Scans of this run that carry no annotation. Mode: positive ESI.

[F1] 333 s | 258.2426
258.2397,999 239.2107,155 168.1484,153 166.0618,142 167.1405,126 89.0644,111 223.1696,97 240.2303,86 221.1864,77 256.3081,69 180.1887,64 241.2221,64 179.1432,42 209.1857,33

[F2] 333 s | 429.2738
429.2761,999 411.2630,187 282.1649,153 111.0778,149 363.2285,144 123.0853,134 311.1448,130 362.2260,110 215.1062,105 137.1306,91 249.1120,91 283.2669,91 347.1935,89 273.9698,88 335.0176,84 141.0926,82 373.2219,82 294.1597,81

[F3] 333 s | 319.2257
319.2274,999 295.1946,145 281.2513,118 273.1936,80 98.1040,74 197.0472,74 277.1859,74 301.1798,73 207.0977,58 261.1431,58 254.1087,56 317.3103,52 255.1561,46 267.1502,46 223.0554,45 184.0748,44 317.2210,38 225.0685,26

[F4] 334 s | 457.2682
457.2737,999 283.2767,314 439.2620,249 282.2776,240 99.0456,121 367.2946,117 201.1630,109 209.0754,107 256.2337,106 345.1905,103 440.3218,101 255.2117,95 221.1378,93 249.1494,93 341.2191,90 455.3868,86 455.3173,84 241.0904,81

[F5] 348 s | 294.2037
294.2080,999 271.1006,232 183.1746,194 277.2136,180 276.2009,165 292.1939,164 275.2009,148 189.1104,118 255.2282,112 275.1479,107 97.0669,97 230.0697,91 236.1760,91 269.0854,91 278.2856,87 268.0881,81 153.1243,74 272.1066,74

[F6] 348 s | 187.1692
187.1667,999 83.0505,192 101.0649,151 131.1045,110 153.1230,105 95.0835,103 89.0575,97 171.0566,95 168.1443,93 185.1576,45

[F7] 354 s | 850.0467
808.0052,999 850.0480,291 809.0076,226 675.9772,215 227.9256,115 362.9286,64 563.9652,58 436.9507,56 329.9735,55 266.1614,54 501.0016,53 184.0790,52 495.3250,52 693.9822,52 431.9535,51 109.1010,50 413.1761,50 297.9388,49

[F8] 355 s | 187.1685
187.1714,999 163.1163,170 107.0858,114 113.0574,54

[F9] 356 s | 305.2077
305.2072,999 212.2344,176 91.0517,158 251.0682,106 109.0996,103 161.1313,94 173.1281,92 247.2342,88 123.1156,85 249.1425,79 263.0804,71 270.2485,64 237.2073,62 266.0918,61 287.1876,59 303.3077,52 259.1570,44 111.8888,32

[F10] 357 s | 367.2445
367.2440,999 345.2115,450 365.1336,384 365.2394,262 327.1971,133 349.1918,96 308.3134,86 193.1616,82 106.0818,80 169.0936,73 193.1426,71 293.2083,61 308.2845,61 163.1516,60 209.1071,60 285.1835,57 350.2684,53 346.3140,47

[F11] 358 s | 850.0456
808.0092,999 850.0541,375 809.0046,145 675.9821,138 656.9838,75 429.2829,75 451.3246,66 431.9513,51 341.2655,50 373.2326,48 452.9425,44 437.1978,36 635.9791,35 453.1634,34 471.9535,34 386.2927,34 443.2061,33 677.0065,33

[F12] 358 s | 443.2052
443.2051,999 363.3094,401 364.3108,138 195.1194,76 257.2464,56 142.9473,49 283.1608,49 137.1310,48 441.2886,45 441.3640,44 209.0428,42 85.0264,34 341.1581,34 287.2757,34 159.1116,32 89.0584,32 133.0847,32 424.3179,32

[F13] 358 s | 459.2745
319.2847,999 320.2855,463 363.3094,333 195.1218,163 133.0858,128 175.1409,102 283.2778,76 269.1766,75 457.3040,74 222.1435,71 135.0780,69 175.1994,63 381.3421,63 399.2405,62 114.1382,59 379.2957,59 290.2488,58 262.1068,57

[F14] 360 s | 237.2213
237.2240,999 219.2091,307 109.0993,124 137.1347,97 191.1818,92 107.0879,88 123.1252,60 99.0795,59 181.1653,59 163.1475,52 219.1822,51 179.1783,50 97.1029,48 128.1139,45 220.2020,44 154.1626,34 135.1135,19 129.1272,12

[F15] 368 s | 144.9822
121.9670,999 144.9806,763 103.9571,119 131.9640,103 123.9719,36 122.9659,30 89.9416,24

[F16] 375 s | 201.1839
201.1816,999 95.0856,108 135.1137,101 199.0217,88 121.1006,84 183.1808,80 103.0701,70 105.9158,62 101.0564,54

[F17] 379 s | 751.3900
751.3844,999 671.4977,85 631.4500,61 650.4601,50 455.2978,45 411.2865,44 651.4703,41 632.4477,38 133.0892,35 117.0909,32 413.1900,31 451.2566,29 239.0914,27 344.1674,27 563.3860,27 426.1750,25 672.5020,25 749.4781,25

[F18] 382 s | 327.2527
325.2314,999 161.0943,753 217.1904,615 235.2023,545 309.2378,529 236.2075,328 166.0771,312 99.0780,290 310.3068,249 224.1571,211 251.1519,208 98.1059,205 245.1749,205 121.1028,202 81.0693,195 111.1198,192 133.0912,186 95.0838,180

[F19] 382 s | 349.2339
349.2322,999 165.0765,101 295.1390,78 217.1198,73 156.9699,71 222.1980,65 291.1920,62 192.0096,60 226.2236,59 227.2075,54 290.0978,54 180.0735,48 286.2166,44 255.2340,34 225.1431,14

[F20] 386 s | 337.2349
337.2322,999 291.1908,33 273.1837,30 219.2028,29 209.0623,27 314.1322,27 249.1155,24 335.2163,23 313.1331,20 193.1233,18 174.1263,17 301.2101,16 193.0737,15 261.0208,14 235.1617,13 335.2404,12 211.1978,11 295.2155,7

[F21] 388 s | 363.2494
363.2483,999 95.0841,50 281.2451,49 199.0259,29 361.2262,27 187.0756,27 285.2376,26 139.1081,25 199.1447,25 327.2486,23 303.2522,23 99.0417,19 287.2043,17 313.1474,17 230.1398,17 177.1257,17 283.2529,16 306.1023,13

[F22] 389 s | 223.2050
223.2026,999 205.1970,160 113.0955,128 99.0818,92 163.1296,82 135.1107,43

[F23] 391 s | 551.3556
551.3564,999 287.1457,63 306.2088,62 155.1067,57 549.3491,57 159.1177,54 548.4001,50 225.0637,48 167.0656,46 349.2251,44 548.3401,44 109.1003,42 236.1661,42 243.1169,41 221.1231,41 222.1445,41 339.2529,41 393.1980,41

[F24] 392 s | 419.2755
419.2738,999 417.2557,78 361.2441,60 85.0988,50 251.2411,50 165.0771,48 397.2383,47 293.2669,44 117.0562,44 283.1682,44 293.2361,44 301.2135,41 293.1389,37 272.2012,36 109.0339,34 303.1389,33 417.3932,32 112.0470,31

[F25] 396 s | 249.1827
121.1075,999 125.0920,955 233.1914,852 124.0901,793 135.0820,779 215.1802,617

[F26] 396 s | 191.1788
191.1771,999 149.9533,179 109.0981,100

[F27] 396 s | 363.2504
363.2480,999 361.2356,87 137.1222,37 361.2941,33 322.1160,29 289.1565,29 327.2820,28 251.1773,27 195.1254,26 345.1985,25 259.1562,25 340.1413,25 305.1123,24 277.1819,23 300.2593,23 341.0860,22 112.0789,22 177.1613,22

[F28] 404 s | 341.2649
341.2642,999 339.2603,78 240.2243,74 107.0875,52 263.2402,48 293.2204,45 250.2218,44 166.1242,42 339.3156,42 281.2732,40 283.2630,40 283.2195,39 137.0964,37 124.1214,36 123.1172,35 211.1689,34 83.0837,34 109.1029,34

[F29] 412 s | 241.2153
223.1990,999 205.1886,754 149.1291,179 153.1217,161 125.0933,146 206.1922,138 185.1516,124 109.0984,121 139.1081,120 171.1311,119 129.0862,118 123.1140,95 224.2058,93 157.1166,90 167.1407,89 135.1094,81 115.0712,78 181.1908,74

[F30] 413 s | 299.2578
299.2610,999 239.2361,260 281.2454,102 109.1006,98 245.2261,85 95.0852,65 235.2391,54 297.2346,52 97.0647,49 161.1396,48 282.2520,48 263.2377,48 111.1154,47 268.2729,44 97.1035,44 139.1109,43 135.1165,41 81.0700,40

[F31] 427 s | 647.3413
647.3400,999 527.3805,180 567.4418,174 347.2593,87 568.4528,66 195.0597,59 293.2105,36 336.2841,33 551.3041,33 323.2458,32 177.1166,30 645.4484,29 272.9932,28 568.3865,28 645.3694,28 117.0878,27 245.2266,27 265.1024,27

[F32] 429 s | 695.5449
365.2651,999 353.2651,232 366.2680,220 354.2694,56 281.2481,40 351.2466,20

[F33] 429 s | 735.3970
735.3880,999 615.4387,120 733.4429,110 403.2799,73 313.2716,63 411.3092,57 437.1877,52 393.2701,47 616.4389,46 353.2618,42 533.3851,41 395.2697,40 93.0720,39 391.2746,36 439.2222,34 281.2469,32 462.1418,32 465.2463,32

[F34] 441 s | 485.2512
485.2515,999 225.2202,310 243.2357,208 243.2115,112 483.3538,75 405.3572,54 226.2223,51 483.3883,42 109.1010,33 405.3906,30 244.2308,28 261.2517,28 467.3297,28 151.1451,25 405.3212,23 467.3622,21 262.2198,21 261.2252,20

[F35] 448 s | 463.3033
171.1357,999 172.1373,46 311.2549,37 403.3016,31 153.0557,29 285.2438,25 461.3201,22

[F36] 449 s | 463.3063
463.3023,999 171.1345,61 311.2537,43 461.3257,33 443.4016,26 199.0978,20 209.0761,18 223.1336,16 330.2905,15 380.3431,15 153.0494,15 255.1837,15 449.3735,14 461.2235,14 107.0835,14 314.2668,14 335.2658,14 308.1727,14

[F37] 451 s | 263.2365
263.2405,999 245.2297,264 95.0879,114 137.1355,91 119.0885,76 105.0733,75 175.1487,74 109.1074,68 125.1404,62 124.1229,61 179.1815,55 189.1611,55 241.1127,54 163.1323,47 259.1128,45 219.2136,43 247.2519,39 133.0978,37

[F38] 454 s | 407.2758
407.2775,999 405.2996,446 166.0843,146 367.2875,83 146.1010,80 123.1180,69 361.1537,66 233.0528,65 159.1069,62 179.1064,57 388.1289,51 93.0746,50 167.0952,50 199.1497,48 221.1910,47 364.1843,47 349.2061,45 387.3238,43

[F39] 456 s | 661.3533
661.3592,999 335.2560,115 541.4106,98 177.1158,82 582.4755,57 542.4063,54 337.1128,46 349.2648,38 254.1502,38 581.4741,31 337.0837,30 133.0786,28 166.1101,28 659.4546,26 658.4858,25 336.2640,24 658.3916,23 113.1324,23

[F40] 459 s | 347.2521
345.2154,999 137.1260,914 237.2247,889 97.0980,792 142.1602,792 242.2190,792 239.2446,743 345.2510,731 230.8793,694 238.2060,682 265.2365,609 251.1606,585 205.1087,573 239.1628,573 305.2365,524 301.1963,512 345.3051,426 226.2190,390

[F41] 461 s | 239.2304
95.0766,999 85.0919,716 109.0948,667 97.0973,450 83.0766,254 123.1307,196 99.1056,194 165.1824,184 123.1124,181 85.0742,152 113.1188,152 96.0723,146 105.0349,146 228.0080,142 221.2076,138 137.1219,129 199.1826,125 86.1005,119

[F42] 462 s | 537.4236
133.0800,999 177.1090,756 327.1850,551 89.0597,347 535.3431,292 343.3042,252 221.1295,189 239.1401,140 255.2488,126 283.1778,119 299.2903,113 328.1701,112 195.1140,105 211.2311,104 519.3323,92 387.3434,88 449.3546,86 181.1581,83

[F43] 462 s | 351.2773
152.0780,999 321.2895,954 320.2909,848 304.0896,817 152.1052,787 175.1318,757 349.2812,757 172.1264,742 173.1217,711 287.2345,696 348.2127,681 329.3060,606 349.1766,576 349.2510,545 193.9629,318

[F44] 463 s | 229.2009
229.1990,999 201.1676,634 201.1910,492 194.1565,199 219.1723,188 109.0887,167 96.0881,160 202.2016,125 89.0515,118 211.0624,101 219.1951,97 99.0415,89 211.1545,89 107.0852,84 220.1983,84 117.0885,72 207.0094,68 197.1661,23

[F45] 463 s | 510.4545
493.3949,999 494.3954,372 133.0826,263 89.0574,225 283.1767,149 177.1059,145 493.3001,118 449.3673,81 343.2994,76 167.0957,73 387.3539,65 450.3766,64 117.0851,62 494.3264,62 236.1952,61 99.1166,57 213.1027,52 494.5556,52

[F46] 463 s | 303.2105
177.0892,999 161.1302,811 205.1220,811 285.2282,786 161.0880,745 187.1124,655 109.0958,647 149.0879,647 267.2134,630 92.0538,614 237.1857,614 91.0479,565 241.2067,565 261.1940,565 81.0672,557 286.1987,557 210.2163,549 135.1199,540

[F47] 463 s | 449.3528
239.1313,999 449.3511,786 133.0792,547 89.0554,298 177.1042,298 117.0889,138 211.2439,130 195.1274,125 93.0755,114 343.3010,105 240.1341,103 283.2332,95 255.2610,94 90.0604,89 95.0868,89 99.1119,76 97.0954,74 126.1248,72

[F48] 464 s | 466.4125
449.3773,999 450.3894,455 239.1512,271 195.1161,150 133.0900,128 177.1190,127 109.1058,120 405.3745,114 89.0585,104 263.1211,92 271.2553,88 178.9822,87 85.0956,84 225.1235,80 464.2922,71 464.3782,69 313.3073,68 322.1080,65

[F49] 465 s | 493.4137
491.3342,999 283.1834,196 177.1137,183 133.0843,142 239.1510,108 493.4087,92 195.1274,69 218.1576,66 279.2303,66 181.0866,50 162.1210,49 336.2240,49 132.1035,46 177.1656,42 277.2146,42 373.7151,39 284.1701,38 491.1708,37

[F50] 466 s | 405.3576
195.1123,999 89.0567,434 177.1076,232 133.0723,207 299.2948,149 403.2805,117 255.2643,96 107.0710,87 178.1220,76 117.0834,70 211.2382,70 196.1417,65 113.1071,60 83.0932,59 270.2401,57 363.1931,57 113.1275,54 349.2040,49

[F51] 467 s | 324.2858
265.2509,999 283.2616,858 247.2391,432 284.2912,364 266.2502,321 284.2685,247 167.1397,164 97.0986,156 139.1076,142 129.0886,140 157.1183,127 191.1769,113 195.1722,111 199.1706,101 185.1514,95 135.1133,94 95.0841,84 163.1457,84

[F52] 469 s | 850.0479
807.9903,999 850.0406,465 808.9830,166 675.9343,88 227.9276,86 808.1243,84 675.9813,74 543.9898,71 317.9347,67 847.6559,67 359.9431,65 809.1035,65 809.0472,64 809.9814,61 847.4938,59 501.2831,56 451.9454,53 810.0479,50

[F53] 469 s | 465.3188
407.3296,999 314.2733,275 408.3333,181 153.0557,166 408.2968,135 209.1229,126 463.2580,120 407.2459,97 109.1024,91 135.1148,90 313.2675,87 463.3385,76 177.1074,75 209.0833,75 229.1369,75 127.1094,73 166.0614,72 203.1518,71

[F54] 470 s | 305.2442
305.2407,999 97.1094,163 111.1230,121 101.0911,119 286.2491,102 151.0828,98 271.9047,42

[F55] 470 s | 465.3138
465.3185,999 407.3297,411 408.3305,82 463.3409,64 127.1195,32 97.0998,31 89.0572,27 227.1593,24 209.1140,20 313.2663,19 366.3377,18 463.3946,18 203.1064,17 231.2058,17 447.2378,17 225.1158,17 422.3162,17 161.0672,17

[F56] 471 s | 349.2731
347.2828,999 151.1063,398 199.1736,387 155.0717,357 150.1321,345 333.2146,214 346.8846,77

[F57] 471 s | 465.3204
93.0698,999 313.3120,898 262.0939,808 463.3062,797 225.2473,741 195.1540,730 267.1720,730 463.4236,730 407.2540,718 141.1268,685 161.1118,651 201.0311,651 298.0700,651 427.4059,640 207.1487,618 239.2538,618 223.0798,606 297.2947,606

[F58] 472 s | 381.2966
365.3058,999 155.1104,897 379.2517,863 135.1097,783 331.1813,783 125.0874,749 205.2082,749 379.3092,681 379.4110,647 327.1590,613 165.0881,602 379.3795,556 361.0175,545 189.1756,534 267.3053,500 363.3681,443 273.2869,431 379.1973,431

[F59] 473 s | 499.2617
499.2641,999 497.3545,456 381.2772,196 382.2747,116 273.1756,93 480.4307,86 482.3611,85 439.3090,72 481.3973,68 177.1319,64 457.0858,63 381.3434,62 223.2146,61 465.3466,61 481.3492,61 223.1062,60 380.2671,59 172.1212,57

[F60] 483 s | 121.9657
121.9623,999 122.0944,48

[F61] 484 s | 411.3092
411.3151,999 159.1050,243 409.3275,240 394.4036,210 205.1995,186 125.1348,171 395.3224,166 371.2004,164 150.1410,161 366.3904,148 365.1045,128 389.2104,100 153.0836,97 409.1923,89 335.1754,74 265.1021,66

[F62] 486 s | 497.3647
497.3606,999 495.3305,441 495.8402,400 381.2704,260 133.0860,185 214.1506,183 439.3194,163 457.3629,163 235.1989,154 494.6721,138 203.1771,130 110.1041,128 245.1555,124 494.3598,124 271.2135,122 281.2579,122 87.0433,117 409.2150,111

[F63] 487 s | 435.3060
435.3073,999 433.3195,125 181.0827,112 151.1129,103 433.3427,100 180.1127,99 237.1577,91 137.1369,84 267.1673,80 433.1713,71 121.0905,70 311.2672,58 377.1946,44 123.0744,41 417.3102,39 433.2888,39 395.1696,38

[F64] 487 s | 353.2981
353.3008,999 331.2993,829 108.0860,423 332.3042,271 243.2033,253 291.2275,239 127.1453,221 295.1620,217 313.2934,214 95.0168,203 109.0449,181 351.1736,174 217.1945,166 230.1421,163 219.2134,159 350.9745,145 307.2567,138 308.2539,138

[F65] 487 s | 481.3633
173.1556,999 233.1753,581 481.3701,581 117.0949,519 115.1136,395 175.1271,372 465.3456,319 479.3535,288 311.2158,265 209.1181,261 215.1235,242 81.0341,236 231.1956,217 115.0727,215 81.0716,182 101.0924,163 126.0339,151 121.0970,145

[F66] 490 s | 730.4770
730.4787,999 728.5158,100 728.0019,75 177.1167,52 133.0866,49 377.2135,41 254.1441,30 341.3377,27 113.0605,26 210.1280,24 102.0592,24 457.3058,23 166.0892,23 385.3655,22 391.2804,21 302.2068,21 161.1155,20 485.3502,20

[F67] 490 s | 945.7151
173.1539,999 231.1960,516 115.1109,356 175.1367,303 117.0895,296 174.1605,285 289.2504,285 347.2769,270 233.1766,220 349.2626,204 405.3263,204 755.5630,189 235.1716,187 349.2894,180 293.2183,171 333.1992,156 101.1043,151 97.0987,149

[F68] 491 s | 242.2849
187.1526,999 208.1347,921 215.8754,921 85.0971,901 215.1728,784 195.1678,686

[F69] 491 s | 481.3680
481.3628,999 479.3428,151 115.1138,95 265.1824,81 227.1433,74 173.1065,69 360.2248,67 353.2704,62 254.1948,61 391.1711,54 300.3452,53 136.1239,52 233.1715,51 327.2175,51 465.3477,50 250.1464,47 226.1087,42 175.1294,40

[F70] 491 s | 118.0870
118.0871,999 118.1243,387 118.0686,180

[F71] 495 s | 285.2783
285.2810,999 97.1015,152 267.1382,105 199.1609,92 89.0585,86 97.0736,75 243.2326,71 94.0727,62 185.1103,49 218.9825,47

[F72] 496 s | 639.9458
177.1114,999 637.4675,783 289.1650,723 483.7852,679 455.3535,581 429.4036,559 350.7140,552 613.1706,552 508.4204,537 123.1143,485 267.1200,440 487.3075,432 505.7881,432 176.0409,425 547.3927,425 623.4546,418 437.3188,410 599.4241,410

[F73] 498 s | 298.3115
257.2462,999 229.2121,442 107.0807,147 197.2218,133 226.2156,131 96.0948,123 149.1229,113 147.1136,99 125.0894,97 215.1792,85 255.8795,81 197.1301,79 280.2756,79 237.2005,77 243.2150,77 248.2235,67 281.1736,59 258.2466,57

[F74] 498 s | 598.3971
598.3902,999 199.1507,363 361.7183,346 357.0725,337 227.1266,312 141.1651,307 155.1770,294 331.1899,290 154.0680,282 101.0673,278 201.1703,269 279.1917,256 291.1516,243 284.2913,239 595.4180,239 338.1471,230 247.2212,214 294.3115,214

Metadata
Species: Homo sapiens
Instrument: maXis
Preparation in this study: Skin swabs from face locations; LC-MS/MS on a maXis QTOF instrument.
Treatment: Colgate facial cleanser
Time: day 14, 88 hours after use
Material: facial skin swab
Dataset: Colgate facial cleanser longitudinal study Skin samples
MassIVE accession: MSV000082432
